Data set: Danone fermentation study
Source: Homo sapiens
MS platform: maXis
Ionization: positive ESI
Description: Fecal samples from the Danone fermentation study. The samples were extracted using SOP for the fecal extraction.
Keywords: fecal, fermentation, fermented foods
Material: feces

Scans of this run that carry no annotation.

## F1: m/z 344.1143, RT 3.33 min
{105.0327, 283}; {123.0421, 177}; {136.0398, 123}; {163.0751, 999}; {164.0747, 99}.

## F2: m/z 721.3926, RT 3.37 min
{88.0456, 94}; {89.0616, 199}; {105.0646, 108}; {181.0424, 105}; {183.1061, 92}; {207.0490, 86}; {217.9850, 83}; {219.1625, 105}; {230.1568, 121}; {233.0475, 113}; {261.1253, 86}; {299.1695, 92}; {310.1369, 89}; {320.1803, 97}; {357.2133, 89}; {365.1396, 137}; {371.2279, 105}; {374.1824, 121}; {383.1972, 83}; {408.1391, 105}; {437.2363, 83}; {472.2031, 172}; {473.1807, 110}; {473.2174, 102}; {478.1147, 100}; {524.1400, 100}; {524.1931, 110}; {614.3500, 97}; {710.3879, 277}; {710.8901, 159}; {711.4092, 121}; {718.3851, 326}; {718.8848, 463}; {718.9227, 388}; {719.4135, 455}; {721.3868, 999}.

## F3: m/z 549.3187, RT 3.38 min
{87.0405, 40}; {89.0585, 181}; {133.0844, 183}; {144.0749, 52}; {177.1111, 131}; {188.0989, 58}; {210.1178, 83}; {221.1377, 122}; {232.1296, 128}; {233.0783, 154}; {234.0832, 43}; {337.1043, 999}; {338.1078, 237}; {339.1089, 42}.

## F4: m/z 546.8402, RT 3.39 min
{89.0578, 137}; {133.0843, 176}; {166.0885, 54}; {177.1117, 64}; {221.1397, 67}; {233.0786, 118}; {337.1051, 999}; {338.1123, 123}.

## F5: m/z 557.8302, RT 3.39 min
{80.0526, 275}; {84.0792, 205}; {89.0571, 500}; {131.0686, 159}; {133.0835, 999}; {145.0404, 196}; {153.0662, 159}; {161.1174, 168}; {166.0893, 257}; {177.1106, 635}; {191.1083, 201}; {221.1292, 154}; {259.0880, 219}; {270.0295, 159}; {277.0916, 168}; {286.1183, 154}; {297.1825, 163}; {298.1659, 168}; {337.1031, 224}; {347.0175, 163}; {349.1609, 168}; {367.1427, 159}; {415.2534, 201}; {418.0920, 163}; {460.1848, 215}; {501.3243, 173}; {504.2269, 163}; {538.8342, 252}; {546.8428, 210}; {547.3542, 173}; {549.3150, 196}; {549.3395, 299}; {549.8208, 224}; {555.2457, 159}; {556.1166, 177}; {556.1894, 159}.

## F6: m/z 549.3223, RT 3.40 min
{89.0577, 80}; {133.0849, 121}; {166.0889, 42}; {177.1106, 89}; {233.0807, 154}; {337.1042, 999}; {338.1078, 201}; {339.1127, 56}.

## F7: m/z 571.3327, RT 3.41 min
{89.0579, 574}; {90.0091, 103}; {119.0817, 113}; {131.0693, 190}; {133.0858, 999}; {134.0906, 103}; {137.0622, 136}; {144.0763, 152}; {166.0887, 299}; {175.1028, 103}; {177.1138, 402}; {178.1138, 95}; {188.1009, 461}; {197.1058, 108}; {210.1208, 152}; {221.1358, 278}; {233.0786, 178}; {254.1424, 309}; {265.1431, 95}; {267.0452, 95}; {267.1174, 111}; {276.1546, 113}; {313.1613, 124}; {327.2137, 157}; {337.1140, 108}; {338.1174, 100}; {353.1721, 103}; {363.1746, 175}; {365.1377, 906}; {366.1415, 142}; {401.1763, 142}; {523.2866, 142}; {568.8071, 100}; {568.8638, 252}; {569.1754, 134}; {569.3275, 252}.

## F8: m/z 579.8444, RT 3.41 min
{89.0587, 961}; {133.0863, 448}; {149.0605, 203}; {155.1069, 193}; {166.1023, 245}; {177.1084, 839}; {180.1041, 198}; {190.1035, 189}; {195.0576, 203}; {210.1161, 551}; {233.0797, 353}; {233.1373, 250}; {265.1605, 198}; {267.1536, 523}; {276.1564, 269}; {295.2002, 174}; {337.1075, 382}; {339.1241, 283}; {351.1798, 292}; {366.1399, 330}; {367.1371, 198}; {367.2155, 179}; {374.1780, 207}; {378.2296, 198}; {421.1396, 221}; {517.2087, 226}; {518.3046, 198}; {540.2578, 170}; {549.3176, 179}; {568.8561, 622}; {571.3222, 575}; {571.8369, 495}; {577.3063, 240}; {577.3553, 207}; {578.2198, 415}; {579.8414, 999}.

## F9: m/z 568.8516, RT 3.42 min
{89.0595, 296}; {104.1053, 131}; {105.0324, 131}; {117.0894, 128}; {133.0867, 999}; {134.0870, 123}; {139.0235, 111}; {144.0722, 104}; {166.0900, 153}; {177.1123, 333}; {178.1118, 111}; {188.1048, 190}; {209.0896, 104}; {210.1174, 239}; {221.1375, 111}; {227.0666, 96}; {232.1247, 294}; {243.1501, 286}; {249.1446, 111}; {254.1381, 138}; {271.0816, 123}; {282.9947, 113}; {298.1679, 158}; {320.1766, 116}; {337.0969, 99}; {340.2224, 101}; {397.2406, 116}; {437.2403, 145}; {441.2602, 101}; {481.2664, 99}; {525.1812, 163}; {560.3478, 128}; {566.3408, 111}; {567.2256, 126}; {567.3018, 318}; {568.8514, 266}.

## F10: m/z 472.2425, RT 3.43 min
{124.0463, 47}; {124.0768, 75}; {163.0655, 40}; {168.0672, 81}; {168.1007, 96}; {180.1010, 999}; {181.1047, 125}; {183.1150, 55}; {225.0793, 43}; {233.0783, 136}; {248.0910, 50}; {249.1497, 62}; {253.1110, 42}; {261.1164, 50}; {285.0811, 43}; {285.1258, 43}; {293.1856, 139}; {298.0949, 40}; {303.1706, 254}; {304.1704, 61}; {328.1150, 72}; {334.0937, 66}; {345.1409, 111}; {346.1526, 61}; {347.1625, 342}; {348.1678, 43}; {453.1841, 45}; {469.3064, 111}; {470.1947, 48}; {472.2471, 650}.

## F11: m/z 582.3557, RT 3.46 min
{89.0583, 999}; {116.0668, 110}; {127.0439, 113}; {131.0671, 175}; {133.0838, 937}; {138.0530, 110}; {155.0965, 185}; {164.1045, 130}; {177.1145, 591}; {182.0991, 134}; {185.0996, 113}; {199.1242, 330}; {212.1333, 134}; {216.0867, 120}; {217.0411, 151}; {221.1373, 319}; {233.0714, 117}; {243.1535, 117}; {263.0808, 130}; {267.1578, 216}; {277.1723, 130}; {301.9986, 179}; {302.1137, 110}; {337.0766, 151}; {337.1060, 192}; {340.1279, 220}; {351.2058, 148}; {353.7239, 124}; {363.2550, 127}; {365.1316, 182}; {383.1604, 144}; {397.1549, 120}; {567.2915, 165}; {579.3580, 360}; {580.3767, 209}; {582.3519, 233}.

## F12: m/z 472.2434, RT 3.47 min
{124.0741, 74}; {166.0872, 57}; {168.0631, 114}; {179.1023, 63}; {180.0673, 41}; {180.1013, 999}; {181.1091, 68}; {182.1036, 50}; {225.0270, 40}; {240.0969, 58}; {286.1042, 48}; {293.1841, 42}; {303.1692, 345}; {304.1687, 98}; {317.1064, 60}; {317.1427, 49}; {345.1451, 297}; {346.1448, 48}; {347.1568, 394}; {348.1600, 93}; {372.0707, 52}; {461.1952, 48}; {469.2356, 43}; {469.2935, 66}; {470.2435, 49}; {472.2426, 502}.

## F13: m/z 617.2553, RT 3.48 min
{89.0574, 60}; {133.0855, 124}; {155.0956, 56}; {164.1330, 56}; {177.1078, 151}; {184.0734, 54}; {188.0992, 235}; {199.0911, 48}; {203.0839, 54}; {206.0898, 50}; {210.1135, 234}; {218.1202, 60}; {224.0901, 68}; {232.1296, 158}; {254.1472, 53}; {259.1162, 50}; {273.0818, 54}; {276.1518, 77}; {297.1526, 51}; {298.1748, 59}; {304.0876, 85}; {325.1475, 80}; {326.0483, 50}; {337.1133, 68}; {346.1852, 63}; {367.1486, 113}; {373.1769, 74}; {470.9126, 54}; {492.2381, 57}; {519.1837, 56}; {544.3304, 51}; {600.2315, 53}; {613.3611, 83}; {614.3790, 75}; {615.3150, 377}; {617.2573, 999}.

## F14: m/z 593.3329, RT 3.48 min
{164.0696, 24}; {211.1220, 38}; {225.1391, 27}; {271.1432, 26}; {285.1591, 92}; {343.1653, 556}; {344.1718, 598}; {345.1741, 123}; {468.2491, 97}; {469.2551, 81}; {470.2596, 25}; {591.3176, 213}; {593.3334, 999}.

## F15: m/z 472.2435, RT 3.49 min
{83.0522, 56}; {120.0766, 76}; {123.0456, 62}; {133.0635, 74}; {137.0610, 78}; {141.0736, 55}; {158.9980, 60}; {160.9893, 78}; {168.0675, 141}; {169.0661, 97}; {180.1004, 999}; {181.1041, 62}; {220.1435, 60}; {257.1531, 115}; {267.1087, 55}; {275.0909, 56}; {285.1277, 55}; {293.1873, 124}; {294.1778, 56}; {300.1591, 56}; {302.1701, 83}; {303.1706, 298}; {305.0782, 58}; {320.7503, 60}; {329.2219, 60}; {338.1485, 72}; {345.1533, 260}; {346.1521, 76}; {347.1626, 422}; {348.1628, 127}; {403.2343, 58}; {412.1538, 55}; {421.1902, 76}; {429.7814, 56}; {470.2455, 115}; {472.2458, 561}.

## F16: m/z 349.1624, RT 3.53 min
{86.0752, 86}; {105.0253, 83}; {111.0787, 80}; {130.0813, 86}; {139.1686, 102}; {143.0330, 96}; {147.1223, 92}; {149.0582, 200}; {149.0987, 77}; {153.0876, 77}; {163.0756, 157}; {164.1070, 86}; {174.9559, 92}; {178.9900, 77}; {179.0639, 77}; {183.0513, 86}; {207.1149, 145}; {211.0958, 77}; {211.1236, 92}; {223.0939, 80}; {224.1427, 111}; {244.1299, 151}; {248.2034, 89}; {250.2129, 108}; {257.1418, 105}; {283.1106, 114}; {285.0996, 77}; {297.1332, 96}; {305.1762, 77}; {309.0981, 80}; {326.6608, 99}; {329.1580, 89}; {333.2148, 83}; {333.2723, 77}; {347.1799, 123}; {349.1634, 999}.

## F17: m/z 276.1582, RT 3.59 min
{86.0949, 60}; {105.0317, 21}; {112.0766, 64}; {121.0625, 54}; {123.0423, 222}; {124.0485, 32}; {134.1078, 22}; {135.1136, 28}; {138.0877, 80}; {140.1043, 36}; {145.0616, 22}; {146.8497, 53}; {147.1054, 21}; {151.0364, 24}; {153.1160, 40}; {154.1231, 73}; {155.0686, 25}; {165.0898, 34}; {183.1010, 34}; {184.1282, 24}; {191.0664, 27}; {193.0938, 26}; {195.1367, 24}; {197.1062, 26}; {206.1362, 30}; {217.0035, 24}; {232.0529, 23}; {233.1747, 36}; {236.0720, 23}; {254.0167, 33}; {255.0439, 24}; {257.1930, 48}; {259.1415, 24}; {267.0514, 46}; {274.0852, 25}; {276.1600, 999}.

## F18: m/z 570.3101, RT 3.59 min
{104.1078, 35}; {121.0622, 30}; {133.0874, 25}; {157.0987, 28}; {161.1307, 54}; {165.0909, 28}; {217.1819, 31}; {227.1764, 24}; {255.2113, 128}; {256.1088, 36}; {263.1415, 37}; {353.1779, 111}; {354.1826, 45}; {394.2559, 26}; {394.3075, 91}; {412.3210, 215}; {413.3187, 110}; {430.3347, 87}; {431.3319, 43}; {454.3300, 36}; {455.3418, 25}; {463.2516, 66}; {464.2579, 34}; {472.3453, 99}; {473.3369, 28}; {490.3586, 70}; {492.2765, 82}; {493.2919, 29}; {495.2459, 28}; {510.2846, 252}; {511.2933, 57}; {512.2953, 87}; {552.2916, 30}; {553.3077, 42}; {567.3171, 41}; {570.3097, 999}.

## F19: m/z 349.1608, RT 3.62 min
{91.0528, 94}; {105.0315, 90}; {117.0592, 51}; {126.0869, 53}; {143.0821, 57}; {143.1850, 72}; {176.1440, 76}; {193.0887, 63}; {197.0803, 45}; {222.0204, 63}; {223.0929, 59}; {229.0747, 55}; {231.0928, 49}; {247.0855, 47}; {254.0025, 65}; {254.2032, 67}; {259.1522, 59}; {265.0974, 110}; {267.0639, 47}; {271.0377, 57}; {275.2037, 49}; {276.1521, 61}; {285.1614, 74}; {287.0991, 72}; {287.1963, 76}; {288.1402, 51}; {289.0431, 47}; {304.2189, 55}; {305.1564, 49}; {329.0892, 49}; {329.2074, 61}; {333.2049, 49}; {347.1087, 98}; {347.1453, 63}; {347.1789, 135}; {349.1597, 999}.

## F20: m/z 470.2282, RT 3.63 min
{107.0798, 108}; {120.0827, 130}; {121.1010, 101}; {131.0869, 108}; {133.0825, 89}; {149.0557, 133}; {153.0914, 178}; {167.0990, 86}; {197.0785, 101}; {200.1066, 86}; {200.9964, 120}; {218.0975, 124}; {223.1300, 89}; {233.0764, 292}; {235.1443, 130}; {240.0665, 89}; {251.1562, 98}; {255.1170, 105}; {255.8500, 152}; {259.8883, 124}; {261.1028, 133}; {285.1260, 124}; {295.2162, 120}; {299.1346, 133}; {306.1694, 159}; {337.0849, 105}; {345.1422, 999}; {346.1446, 387}; {375.1778, 89}; {378.4488, 101}; {431.2652, 140}; {450.2856, 117}; {467.2646, 187}; {468.1927, 136}; {468.2985, 266}; {470.2230, 371}.

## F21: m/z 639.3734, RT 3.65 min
{180.0962, 66}; {183.1013, 96}; {191.0752, 138}; {211.0935, 96}; {212.1323, 96}; {225.1392, 77}; {283.1414, 66}; {285.1607, 82}; {287.0885, 75}; {301.1572, 192}; {321.1695, 66}; {323.1735, 94}; {323.1952, 82}; {325.1628, 80}; {327.1621, 117}; {335.1798, 89}; {337.0996, 98}; {343.1686, 225}; {344.1747, 394}; {345.1713, 146}; {347.1909, 63}; {363.8807, 82}; {394.2049, 63}; {398.1927, 89}; {408.2254, 138}; {455.7811, 75}; {468.2483, 901}; {469.2589, 190}; {470.2479, 89}; {493.7159, 65}; {593.3350, 872}; {594.3331, 366}; {595.3371, 70}; {637.1715, 92}; {637.3167, 92}; {639.3755, 999}.

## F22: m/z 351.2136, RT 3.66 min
{99.0843, 18}; {115.1025, 15}; {132.0882, 24}; {163.0284, 29}; {166.1254, 21}; {167.0676, 19}; {175.1410, 16}; {177.0149, 20}; {178.0103, 16}; {184.0717, 18}; {193.1487, 16}; {194.1499, 21}; {211.0623, 16}; {233.0733, 16}; {233.1313, 26}; {237.0400, 20}; {257.1035, 18}; {263.1180, 20}; {284.7047, 19}; {286.1362, 26}; {293.1561, 17}; {299.1405, 21}; {313.2271, 18}; {315.1610, 18}; {317.2187, 19}; {318.1815, 21}; {319.0091, 20}; {329.0219, 17}; {332.1741, 16}; {333.1418, 18}; {335.1775, 21}; {336.0651, 21}; {336.2148, 24}; {349.1176, 22}; {349.1954, 111}; {351.2145, 999}.

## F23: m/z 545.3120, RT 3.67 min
{233.0782, 147}; {303.1743, 42}; {337.1029, 999}; {338.1046, 117}; {422.2419, 50}; {507.4896, 45}; {543.3016, 96}; {545.3137, 65}.

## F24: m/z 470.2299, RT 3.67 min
{165.0911, 41}; {170.0811, 48}; {239.1207, 53}; {284.1274, 43}; {345.0812, 46}; {345.1442, 999}; {346.1499, 265}; {351.1776, 65}; {451.1151, 42}; {467.2587, 73}; {468.2166, 85}; {468.2991, 47}; {470.2306, 678}.

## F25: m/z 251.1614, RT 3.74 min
{95.0878, 39}; {107.0891, 30}; {119.0678, 34}; {119.1008, 54}; {123.0778, 27}; {152.1227, 40}; {153.0809, 32}; {174.0672, 45}; {178.1145, 45}; {186.9253, 27}; {191.0948, 64}; {197.0737, 40}; {215.1082, 69}; {222.1478, 27}; {225.1360, 40}; {233.1466, 30}; {234.1820, 37}; {241.0935, 61}; {251.1621, 999}.

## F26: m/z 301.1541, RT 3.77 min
{83.0839, 48}; {95.0478, 43}; {98.9759, 46}; {106.0377, 55}; {122.0955, 43}; {125.0979, 50}; {138.9872, 52}; {181.1239, 63}; {193.1230, 59}; {196.1116, 39}; {198.1102, 50}; {207.0091, 61}; {211.1180, 43}; {212.9807, 43}; {214.1463, 39}; {215.0132, 41}; {227.0848, 39}; {227.1168, 41}; {241.1326, 71}; {254.1188, 41}; {255.1117, 39}; {257.1255, 68}; {258.1020, 55}; {259.0866, 41}; {259.1415, 46}; {260.1434, 50}; {262.1872, 48}; {263.1606, 127}; {263.7388, 57}; {269.0792, 64}; {273.1560, 132}; {283.1161, 41}; {286.2673, 39}; {287.1186, 70}; {290.1750, 84}; {301.1568, 999}.

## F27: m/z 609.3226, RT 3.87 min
{124.0734, 87}; {164.0700, 57}; {180.1014, 829}; {181.1029, 114}; {182.0797, 130}; {294.1802, 42}; {301.1535, 41}; {303.1708, 999}; {304.1742, 111}; {305.1797, 133}; {337.1160, 57}; {343.1722, 41}; {363.1688, 48}; {399.0738, 49}; {401.1859, 48}; {411.2072, 42}; {417.0941, 57}; {433.2343, 56}; {477.2456, 49}; {482.2255, 61}; {484.2051, 40}; {484.2509, 195}; {485.2443, 44}; {569.2430, 41}; {592.3519, 44}; {593.2932, 51}; {606.2961, 45}; {607.2300, 52}; {607.2922, 69}; {607.3506, 63}; {609.3243, 280}.

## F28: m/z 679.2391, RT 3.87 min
{311.9259, 45}; {337.1063, 353}; {338.1142, 198}; {339.1056, 50}; {365.0638, 44}; {365.1346, 999}; {366.1341, 190}; {367.1772, 47}.

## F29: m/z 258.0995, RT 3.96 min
{99.0774, 31}; {105.0322, 256}; {106.0365, 101}; {117.0002, 36}; {117.0906, 65}; {118.0942, 110}; {139.0702, 31}; {145.0715, 42}; {155.0337, 43}; {160.9893, 114}; {163.0747, 325}; {164.0788, 222}; {165.0793, 50}; {177.0662, 58}; {178.9995, 299}; {180.9998, 34}; {191.0543, 94}; {197.0115, 310}; {197.0822, 179}; {198.0152, 32}; {206.0868, 150}; {209.0628, 78}; {215.0222, 692}; {216.0224, 52}; {219.0001, 30}; {233.0299, 60}; {240.1281, 86}; {258.1011, 999}.

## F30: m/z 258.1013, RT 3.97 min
{105.0333, 166}; {106.0355, 32}; {116.9994, 25}; {117.0908, 46}; {118.0927, 49}; {131.0033, 29}; {145.0704, 58}; {160.9902, 108}; {163.0745, 248}; {164.0786, 266}; {178.9994, 194}; {189.0439, 27}; {191.0570, 74}; {197.0121, 487}; {197.0835, 272}; {198.0165, 25}; {206.0866, 266}; {209.0652, 81}; {215.0223, 537}; {216.0210, 61}; {240.1328, 39}; {255.0536, 22}; {258.1008, 999}.

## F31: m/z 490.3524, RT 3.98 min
{121.0654, 45}; {133.1018, 20}; {135.1196, 21}; {145.1012, 19}; {147.1183, 29}; {159.1183, 27}; {161.0968, 49}; {161.1320, 119}; {163.0758, 70}; {165.0893, 30}; {178.1204, 25}; {192.1400, 23}; {213.1638, 20}; {239.1257, 56}; {255.2097, 72}; {258.1034, 24}; {261.1100, 27}; {273.2206, 208}; {274.2230, 21}; {383.2928, 88}; {384.3000, 50}; {412.3174, 113}; {413.3253, 37}; {430.3327, 444}; {431.3340, 151}; {432.3362, 33}; {472.3415, 62}; {473.3404, 38}; {490.3531, 999}.

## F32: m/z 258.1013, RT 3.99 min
{105.0315, 300}; {106.0376, 66}; {112.9915, 27}; {117.0008, 36}; {117.0892, 57}; {118.0946, 25}; {123.0425, 32}; {145.0698, 27}; {160.9901, 93}; {163.0740, 150}; {164.0772, 174}; {178.9996, 274}; {180.0027, 24}; {189.0379, 30}; {191.0641, 34}; {196.9815, 21}; {197.0119, 403}; {197.0837, 202}; {198.0037, 20}; {201.0020, 23}; {206.0854, 118}; {207.0601, 39}; {209.0651, 44}; {215.0215, 502}; {216.0275, 30}; {219.0141, 22}; {233.0326, 23}; {240.1298, 28}; {249.1013, 25}; {255.0557, 29}; {258.1009, 999}.

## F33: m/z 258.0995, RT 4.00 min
{77.0402, 37}; {77.0578, 47}; {105.0315, 368}; {106.0355, 62}; {114.9836, 33}; {117.0889, 113}; {118.0888, 52}; {118.8477, 44}; {123.0400, 37}; {126.0915, 38}; {133.0146, 78}; {135.0631, 40}; {145.0705, 33}; {151.9757, 43}; {160.9916, 184}; {163.0728, 281}; {164.0767, 187}; {165.0805, 50}; {170.1711, 49}; {173.0459, 80}; {179.0047, 251}; {191.0595, 63}; {197.0107, 441}; {197.0781, 100}; {198.0856, 38}; {202.9374, 32}; {206.0891, 112}; {209.0742, 51}; {210.0768, 36}; {215.0212, 463}; {233.0279, 55}; {239.1219, 90}; {240.1313, 129}; {251.0216, 33}; {255.0567, 101}; {258.1013, 999}.

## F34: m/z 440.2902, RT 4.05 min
{185.1049, 74}; {199.1208, 30}; {257.1305, 32}; {314.1997, 41}; {315.2065, 708}; {316.2089, 198}; {317.2152, 29}; {438.1800, 33}; {440.2914, 999}.

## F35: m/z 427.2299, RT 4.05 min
{84.9481, 29}; {107.0867, 23}; {119.0833, 47}; {130.0499, 25}; {130.0815, 26}; {151.1184, 29}; {155.1069, 32}; {167.1053, 24}; {173.1100, 26}; {177.1243, 35}; {182.0875, 40}; {199.1461, 22}; {227.1628, 22}; {245.0504, 22}; {251.1175, 23}; {253.0800, 33}; {258.0514, 22}; {265.0789, 23}; {285.1341, 35}; {294.1534, 25}; {299.1503, 30}; {310.1230, 27}; {355.2684, 29}; {359.0114, 30}; {359.2676, 22}; {373.2454, 26}; {377.2338, 22}; {385.1635, 22}; {387.2205, 27}; {393.2062, 27}; {407.2732, 28}; {413.2846, 24}; {425.1165, 32}; {425.2130, 54}; {425.2581, 112}; {427.2307, 999}.

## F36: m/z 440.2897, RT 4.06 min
{185.1081, 35}; {199.1217, 25}; {315.2060, 602}; {316.2119, 110}; {438.1762, 26}; {438.2750, 28}; {440.2918, 999}.

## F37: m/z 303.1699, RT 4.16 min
{120.0836, 15}; {124.0732, 20}; {162.0915, 19}; {166.0850, 47}; {170.0941, 13}; {180.1014, 26}; {187.1200, 18}; {200.0921, 16}; {200.1250, 15}; {201.1408, 14}; {202.1248, 17}; {213.1037, 29}; {214.1141, 19}; {215.1179, 59}; {215.1503, 16}; {226.1226, 23}; {228.1260, 28}; {229.1293, 31}; {230.1426, 33}; {231.1459, 17}; {243.1489, 329}; {244.1503, 65}; {287.1382, 20}; {303.1705, 999}.

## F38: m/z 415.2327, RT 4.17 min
{95.0477, 80}; {125.0935, 112}; {132.0913, 92}; {133.0842, 80}; {135.1129, 89}; {141.0698, 89}; {149.0587, 160}; {152.0524, 97}; {155.1037, 132}; {157.0329, 83}; {175.1177, 100}; {183.1078, 126}; {189.0420, 100}; {189.0913, 80}; {189.1179, 97}; {195.0493, 106}; {221.1494, 100}; {224.0944, 94}; {225.1191, 103}; {231.8201, 89}; {260.1352, 89}; {261.1089, 584}; {262.0373, 92}; {262.1119, 86}; {275.1103, 86}; {283.0341, 100}; {288.1229, 129}; {302.0986, 106}; {349.0896, 86}; {353.2421, 109}; {359.2545, 109}; {381.1563, 92}; {388.8689, 92}; {399.1061, 80}; {400.2211, 166}; {415.2359, 999}.

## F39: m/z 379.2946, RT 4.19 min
{74.9320, 64}; {75.0497, 68}; {97.0994, 53}; {117.0662, 66}; {118.0751, 57}; {135.1147, 83}; {136.9311, 85}; {137.1280, 55}; {151.0700, 95}; {161.0605, 57}; {162.1417, 57}; {173.1342, 51}; {175.0759, 82}; {177.0892, 53}; {180.0736, 63}; {181.8840, 64}; {189.1283, 53}; {193.1526, 57}; {196.0587, 66}; {228.1806, 78}; {241.1333, 59}; {273.1745, 102}; {274.1924, 70}; {301.0067, 64}; {316.1287, 57}; {326.6864, 53}; {344.2590, 245}; {345.2461, 51}; {347.6547, 63}; {349.1259, 72}; {357.0804, 70}; {361.2850, 929}; {362.2796, 263}; {377.1927, 205}; {377.2331, 140}; {379.2968, 999}.

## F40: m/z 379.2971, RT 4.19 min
{95.0458, 220}; {120.0766, 246}; {123.1141, 406}; {137.0809, 246}; {145.0653, 237}; {147.0762, 305}; {161.0571, 288}; {161.0939, 330}; {163.0669, 254}; {166.0566, 237}; {187.1087, 339}; {194.1191, 212}; {194.1842, 212}; {200.1582, 263}; {201.1106, 220}; {205.1042, 212}; {213.0375, 246}; {228.0121, 212}; {233.0707, 305}; {244.0767, 296}; {245.1866, 559}; {265.1024, 254}; {273.1821, 220}; {321.0909, 313}; {325.2236, 212}; {333.2807, 313}; {344.2561, 500}; {353.6858, 296}; {354.1292, 356}; {357.1252, 237}; {359.0648, 229}; {361.2935, 999}; {362.2644, 279}; {377.1635, 712}; {377.1960, 779}; {377.2340, 695}.
